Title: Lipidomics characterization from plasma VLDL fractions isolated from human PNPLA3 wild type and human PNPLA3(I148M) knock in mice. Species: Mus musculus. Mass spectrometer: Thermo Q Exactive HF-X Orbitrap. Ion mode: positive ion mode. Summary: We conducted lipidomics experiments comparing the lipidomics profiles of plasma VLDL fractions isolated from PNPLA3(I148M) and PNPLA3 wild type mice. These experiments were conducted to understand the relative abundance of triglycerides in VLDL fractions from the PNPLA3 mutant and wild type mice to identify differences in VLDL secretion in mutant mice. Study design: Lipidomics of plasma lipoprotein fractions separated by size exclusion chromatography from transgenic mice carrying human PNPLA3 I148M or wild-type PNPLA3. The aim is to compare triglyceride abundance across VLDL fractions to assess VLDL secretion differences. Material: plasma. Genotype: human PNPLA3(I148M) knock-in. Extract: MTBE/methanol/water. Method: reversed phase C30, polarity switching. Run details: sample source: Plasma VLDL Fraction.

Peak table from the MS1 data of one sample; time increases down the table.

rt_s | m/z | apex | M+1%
1367 | 224.7790 | 2.5e5 | -
1367 | 469.3934 | 2.3e5 | -
1367 | 408.3324 | 2.3e5 | -
1367 | 279.1582 | 2.2e5 | -
1367 | 716.6314 | 2.2e5 | -
1367 | 717.7253 | 2.1e5 | -
1367 | 214.1802 | 2.1e5 | -
1367 | 288.2534 | 1.9e5 | -
1367 | 309.1534 | 1.6e5 | -
1367 | 253.1910 | 1.5e5 | -
1367 | 293.1721 | 1.4e5 | -
1368 | 229.1946 | 4.4e5 | -
1368 | 261.2578 | 4.0e5 | -
1368 | 203.1391 | 3.9e5 | -
1368 | 729.6569 | 3.6e5 | 70
1368 | 679.6355 | 2.9e5 | -
1368 | 313.2880 | 2.9e5 | -
1368 | 276.1192 | 2.1e5 | -
1368 | 771.6720 | 2.1e5 | -
1368 | 481.4439 | 1.9e5 | -
1368 | 567.4922 | 1.9e5 | -
1368 | 211.1693 | 1.8e5 | -
1368 | 267.1435 | 1.8e5 | -
1368 | 217.1198 | 1.8e5 | -
1368 | 355.3686 | 1.6e5 | -
1368 | 254.1691 | 1.4e5 | -
1369 | 723.5121 | 4.3e5 | -
1369 | 332.1492 | 3.8e5 | -
1369 | 209.1537 | 3.7e5 | -
1369 | 279.0934 | 3.4e5 | -
1369 | 224.7755 | 3.3e5 | -
1369 | 658.6522 | 3.2e5 | -
1369 | 310.3104 | 2.9e5 | -
1369 | 321.2645 | 2.5e5 | -
1369 | 450.3368 | 2.3e5 | -
1369 | 240.1706 | 2.2e5 | -
1369 | 245.2265 | 2.2e5 | -
1369 | 987.9087 | 2.2e5 | -
1369 | 269.2110 | 2.1e5 | -
1369 | 549.4816 | 2.0e5 | -
